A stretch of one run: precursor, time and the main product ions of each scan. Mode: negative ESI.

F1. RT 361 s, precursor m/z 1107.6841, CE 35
| m/z | rel. int. |
|---|---|
| 109.8533 | 92 |
| 115.9517 | 92 |
| 136.8769 | 123 |
| 163.8456 | 122 |
| 190.9694 | 136 |
| 195.7874 | 159 |
| 207.8599 | 131 |
| 239.2443 | 129 |
| 293.2986 | 160 |
| 371.2176 | 159 |
| 562.0272 | 171 |
| 1027.6792 | 448 |
| 1071.7064 | 999 |

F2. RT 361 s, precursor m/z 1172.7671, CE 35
| m/z | rel. int. |
|---|---|
| 112.9962 | 65 |
| 113.9718 | 80 |
| 129.0129 | 73 |
| 130.8957 | 80 |
| 132.9678 | 74 |
| 141.8409 | 78 |
| 162.1196 | 86 |
| 162.9635 | 90 |
| 168.1277 | 85 |
| 178.8954 | 89 |
| 193.7773 | 105 |
| 228.9423 | 102 |
| 236.0472 | 111 |
| 255.7330 | 114 |
| 280.9297 | 106 |
| 303.7358 | 106 |
| 497.3073 | 207 |
| 515.1346 | 123 |
| 521.5816 | 124 |
| 676.3298 | 117 |
| 796.5462 | 112 |
| 1066.7495 | 355 |
| 1093.7668 | 999 |
| 1137.7931 | 296 |

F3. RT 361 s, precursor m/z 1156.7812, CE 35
| m/z | rel. int. |
|---|---|
| 175.0884 | 193 |
| 296.2729 | 173 |
| 297.0686 | 168 |
| 449.2289 | 203 |
| 581.9118 | 177 |
| 823.5132 | 199 |
| 1067.7531 | 999 |
| 1111.7727 | 326 |
| 1119.7128 | 435 |

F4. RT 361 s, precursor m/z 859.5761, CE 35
| m/z | rel. int. |
|---|---|
| 91.0047 | 197 |
| 112.9849 | 999 |
| 119.9170 | 286 |
| 136.8296 | 314 |
| 230.9618 | 447 |
| 234.8844 | 404 |
| 263.1926 | 388 |
| 417.4143 | 420 |
| 445.0653 | 407 |
| 453.0169 | 437 |
| 582.1218 | 527 |
| 857.1155 | 434 |
| 859.5751 | 558 |

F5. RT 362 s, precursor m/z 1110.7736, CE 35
| m/z | rel. int. |
|---|---|
| 155.0028 | 191 |
| 205.2617 | 187 |
| 212.9071 | 203 |
| 448.8403 | 196 |
| 458.7240 | 233 |
| 1066.7532 | 999 |
| 1072.7080 | 370 |
| 1074.7139 | 286 |
| 1110.7690 | 597 |

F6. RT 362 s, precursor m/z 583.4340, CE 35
| m/z | rel. int. |
|---|---|
| 174.9551 | 837 |
| 176.1568 | 131 |
| 242.9422 | 443 |
| 310.9294 | 259 |
| 315.0600 | 162 |
| 457.0962 | 140 |
| 472.4539 | 124 |
| 477.6725 | 140 |
| 537.4700 | 999 |

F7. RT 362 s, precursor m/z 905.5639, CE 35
| m/z | rel. int. |
|---|---|
| 100.9329 | 999 |
| 104.1305 | 60 |
| 115.9199 | 467 |
| 120.1003 | 67 |
| 126.9823 | 77 |
| 158.9746 | 834 |
| 170.8728 | 92 |
| 189.1102 | 116 |
| 224.8861 | 104 |
| 244.2050 | 103 |
| 251.9565 | 110 |
| 334.0961 | 113 |
| 351.2316 | 125 |
| 385.7924 | 122 |
| 555.6916 | 123 |

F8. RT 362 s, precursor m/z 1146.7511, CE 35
| m/z | rel. int. |
|---|---|
| 109.8659 | 66 |
| 119.9304 | 62 |
| 126.8679 | 53 |
| 127.0815 | 62 |
| 150.8593 | 65 |
| 172.8958 | 80 |
| 193.9075 | 72 |
| 415.4374 | 93 |
| 528.7445 | 95 |
| 691.8452 | 91 |
| 775.5894 | 89 |
| 1066.7478 | 999 |
| 1110.7771 | 427 |

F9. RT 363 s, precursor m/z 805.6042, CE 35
| m/z | rel. int. |
|---|---|
| 130.0868 | 46 |
| 168.1132 | 54 |
| 186.1237 | 41 |
| 317.8120 | 45 |
| 387.8306 | 40 |
| 425.2726 | 62 |
| 471.8077 | 41 |
| 502.4357 | 323 |
| 520.4462 | 276 |
| 550.4564 | 152 |
| 627.5181 | 606 |
| 759.6013 | 999 |
| 768.0002 | 46 |

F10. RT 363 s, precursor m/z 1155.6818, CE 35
| m/z | rel. int. |
|---|---|
| 111.9257 | 64 |
| 131.8502 | 84 |
| 138.8484 | 84 |
| 140.0981 | 83 |
| 191.9196 | 107 |
| 275.0201 | 109 |
| 287.8274 | 94 |
| 341.0182 | 105 |
| 400.1991 | 106 |
| 422.0948 | 98 |
| 425.3917 | 109 |
| 491.9137 | 108 |
| 499.0056 | 100 |
| 552.9753 | 119 |
| 557.7169 | 118 |
| 827.3436 | 121 |
| 955.2087 | 148 |
| 1075.6843 | 284 |
| 1119.7045 | 999 |

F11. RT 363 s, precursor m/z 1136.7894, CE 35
| m/z | rel. int. |
|---|---|
| 222.0008 | 433 |
| 278.3392 | 512 |
| 290.9355 | 490 |
| 314.2940 | 524 |
| 374.8570 | 485 |
| 461.5038 | 613 |
| 567.9593 | 540 |
| 576.8431 | 537 |
| 1092.7612 | 999 |

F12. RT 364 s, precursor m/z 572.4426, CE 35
| m/z | rel. int. |
|---|---|
| 73.9679 | 212 |
| 74.9196 | 224 |
| 75.0448 | 213 |
| 104.0424 | 232 |
| 147.1101 | 237 |
| 282.2928 | 263 |
| 311.7853 | 270 |
| 328.2838 | 684 |
| 355.9137 | 229 |
| 358.2868 | 214 |
| 526.3334 | 319 |
| 526.4817 | 999 |

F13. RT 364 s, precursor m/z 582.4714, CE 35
| m/z | rel. int. |
|---|---|
| 112.9810 | 59 |
| 127.9459 | 69 |
| 174.9550 | 184 |
| 197.9754 | 62 |
| 242.9429 | 72 |
| 268.2254 | 97 |
| 283.8770 | 68 |
| 517.1119 | 76 |
| 528.6197 | 73 |
| 536.4665 | 999 |

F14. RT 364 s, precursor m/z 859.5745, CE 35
| m/z | rel. int. |
|---|---|
| 106.0789 | 168 |
| 112.9849 | 999 |
| 198.8613 | 237 |
| 199.8560 | 216 |
| 206.0709 | 284 |
| 207.1733 | 232 |
| 211.9599 | 253 |
| 235.9916 | 301 |
| 254.9258 | 266 |
| 289.2717 | 236 |
| 306.6900 | 262 |
| 377.2690 | 326 |
| 446.0213 | 287 |
| 449.2743 | 255 |
| 859.5806 | 366 |

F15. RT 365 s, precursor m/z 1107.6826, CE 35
| m/z | rel. int. |
|---|---|
| 110.9611 | 78 |
| 115.9947 | 87 |
| 128.9595 | 83 |
| 130.8947 | 91 |
| 135.1076 | 93 |
| 151.0803 | 99 |
| 188.2196 | 110 |
| 285.7435 | 121 |
| 363.4508 | 159 |
| 417.3765 | 122 |
| 810.7446 | 132 |
| 1027.6816 | 322 |
| 1071.7039 | 999 |

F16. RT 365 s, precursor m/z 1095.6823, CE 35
| m/z | rel. int. |
|---|---|
| 121.0129 | 90 |
| 121.9144 | 104 |
| 135.8394 | 86 |
| 139.9950 | 143 |
| 162.8989 | 125 |
| 287.8987 | 120 |
| 305.7030 | 126 |
| 515.0881 | 150 |
| 531.9703 | 135 |
| 550.2683 | 151 |
| 659.0939 | 132 |
| 769.8115 | 126 |
| 850.8928 | 152 |
| 987.5453 | 141 |
| 1015.6721 | 395 |
| 1059.7068 | 999 |

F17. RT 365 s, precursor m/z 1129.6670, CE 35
| m/z | rel. int. |
|---|---|
| 126.9517 | 49 |
| 164.1304 | 50 |
| 184.9745 | 55 |
| 216.8630 | 58 |
| 238.9816 | 51 |
| 408.7371 | 58 |
| 444.7868 | 70 |
| 449.2605 | 59 |
| 450.0339 | 60 |
| 473.7740 | 53 |
| 485.0721 | 70 |
| 536.2484 | 164 |
| 607.6273 | 66 |
| 725.3279 | 117 |
| 902.1259 | 70 |
| 1049.6644 | 260 |
| 1093.6908 | 999 |

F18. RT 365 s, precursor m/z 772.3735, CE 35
| m/z | rel. int. |
|---|---|
| 100.9329 | 639 |
| 100.9359 | 87 |
| 101.8651 | 98 |
| 104.9534 | 106 |
| 115.9201 | 268 |
| 158.9745 | 908 |
| 225.2791 | 173 |
| 229.2283 | 187 |
| 319.3860 | 174 |
| 384.2744 | 168 |
| 462.2838 | 639 |
| 594.3806 | 999 |
| 646.0782 | 211 |
| 726.4772 | 632 |
| 731.7685 | 222 |

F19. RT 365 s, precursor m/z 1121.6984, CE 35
| m/z | rel. int. |
|---|---|
| 154.1859 | 48 |
| 199.9606 | 52 |
| 418.2084 | 111 |
| 453.1797 | 64 |
| 462.2294 | 53 |
| 482.5356 | 58 |
| 550.2654 | 109 |
| 665.7672 | 62 |
| 691.3384 | 74 |
| 806.1351 | 82 |
| 860.2098 | 63 |
| 1041.6981 | 369 |
| 1085.7217 | 999 |
| 1121.6892 | 73 |

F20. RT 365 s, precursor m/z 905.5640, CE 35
| m/z | rel. int. |
|---|---|
| 100.9329 | 577 |
| 101.9005 | 68 |
| 115.9199 | 470 |
| 158.9744 | 999 |
| 159.1228 | 99 |
| 242.1110 | 114 |
| 243.7808 | 114 |
| 255.7366 | 113 |
| 255.8531 | 105 |
| 312.8808 | 114 |
| 451.1278 | 111 |
| 498.8028 | 121 |
| 537.7012 | 124 |

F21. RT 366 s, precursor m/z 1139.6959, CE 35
| m/z | rel. int. |
|---|---|
| 109.8805 | 96 |
| 114.0368 | 78 |
| 211.2555 | 120 |
| 220.1733 | 131 |
| 327.3792 | 114 |
| 582.3929 | 135 |
| 640.8127 | 138 |
| 907.9575 | 133 |
| 1050.6707 | 178 |
| 1094.6927 | 999 |

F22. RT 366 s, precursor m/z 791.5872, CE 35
| m/z | rel. int. |
|---|---|
| 116.0708 | 42 |
| 168.1131 | 70 |
| 397.2430 | 56 |
| 516.4509 | 285 |
| 534.4613 | 255 |
| 564.4722 | 87 |
| 745.5817 | 999 |

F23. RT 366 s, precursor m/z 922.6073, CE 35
| m/z | rel. int. |
|---|---|
| 97.0614 | 316 |
| 155.0678 | 353 |
| 185.9998 | 494 |
| 296.9316 | 480 |
| 388.2838 | 498 |
| 623.9796 | 507 |
| 687.7995 | 419 |
| 792.3705 | 452 |
| 876.5969 | 999 |
| 918.3843 | 530 |

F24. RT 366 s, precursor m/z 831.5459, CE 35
| m/z | rel. int. |
|---|---|
| 93.0781 | 95 |
| 99.0029 | 90 |
| 112.9849 | 328 |
| 162.1148 | 178 |
| 395.3404 | 256 |
| 528.4506 | 416 |
| 644.1891 | 226 |
| 746.5875 | 231 |
| 785.6124 | 999 |
| 789.6166 | 260 |

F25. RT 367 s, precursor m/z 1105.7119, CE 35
| m/z | rel. int. |
|---|---|
| 113.0934 | 40 |
| 141.0064 | 50 |
| 172.9835 | 44 |
| 295.3498 | 51 |
| 326.3070 | 55 |
| 328.1863 | 59 |
| 337.8824 | 52 |
| 366.2075 | 55 |
| 547.0858 | 59 |
| 691.3391 | 94 |
| 696.0360 | 69 |
| 748.3648 | 67 |
| 816.5827 | 84 |
| 835.0491 | 62 |
| 889.6158 | 60 |
| 1015.6788 | 396 |
| 1059.7063 | 999 |

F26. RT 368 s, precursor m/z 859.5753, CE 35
| m/z | rel. int. |
|---|---|
| 96.0846 | 375 |
| 101.0891 | 334 |
| 112.9848 | 999 |
| 119.9683 | 376 |
| 120.1136 | 378 |
| 149.1031 | 442 |
| 164.9113 | 450 |
| 166.7965 | 417 |
| 223.8506 | 513 |
| 260.7520 | 503 |
| 324.2560 | 476 |
| 543.2791 | 495 |
| 547.6720 | 526 |

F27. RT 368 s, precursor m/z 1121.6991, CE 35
| m/z | rel. int. |
|---|---|
| 135.1311 | 42 |
| 240.9842 | 57 |
| 308.1602 | 53 |
| 313.8412 | 52 |
| 418.2077 | 105 |
| 520.3635 | 63 |
| 550.2662 | 106 |
| 663.0948 | 64 |
| 691.3390 | 103 |
| 735.3678 | 73 |
| 948.4552 | 62 |
| 1041.6954 | 405 |
| 1085.7223 | 999 |
| 1121.6901 | 70 |

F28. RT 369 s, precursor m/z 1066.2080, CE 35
| m/z | rel. int. |
|---|---|
| 115.9200 | 924 |
| 132.8321 | 299 |
| 158.9744 | 999 |
| 176.1297 | 276 |
| 182.9855 | 272 |
| 215.2024 | 312 |
| 284.2826 | 361 |
| 643.1304 | 384 |
| 705.4471 | 331 |
| 782.4655 | 376 |

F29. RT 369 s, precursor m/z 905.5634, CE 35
| m/z | rel. int. |
|---|---|
| 100.9328 | 919 |
| 101.8563 | 175 |
| 104.1441 | 213 |
| 109.8750 | 241 |
| 121.0306 | 217 |
| 158.9745 | 999 |
| 168.0070 | 329 |
| 182.1507 | 387 |
| 189.1131 | 314 |
| 249.9937 | 396 |
| 537.6814 | 441 |
| 558.1900 | 423 |
| 648.1763 | 407 |
| 747.3587 | 468 |

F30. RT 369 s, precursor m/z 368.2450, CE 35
| m/z | rel. int. |
|---|---|
| 79.9976 | 319 |
| 127.0126 | 237 |
| 156.9980 | 251 |
| 183.0493 | 445 |
| 189.8468 | 246 |
| 199.0446 | 251 |
| 224.0758 | 999 |
| 236.0401 | 226 |
| 240.0943 | 217 |
| 287.1127 | 201 |
| 296.0964 | 660 |
| 324.0917 | 902 |

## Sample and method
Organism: Homo sapiens
Instrument: Obitrap ID-X Tribrid
Study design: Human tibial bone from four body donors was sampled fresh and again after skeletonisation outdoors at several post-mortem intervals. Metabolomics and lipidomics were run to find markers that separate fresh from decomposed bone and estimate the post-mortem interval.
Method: HILIC, negative ESI, metabolomics
Time: 219 days post-mortem
Decomposition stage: Skeletonised
Clinical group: deceased body donor
Material: tibial bone
Dataset: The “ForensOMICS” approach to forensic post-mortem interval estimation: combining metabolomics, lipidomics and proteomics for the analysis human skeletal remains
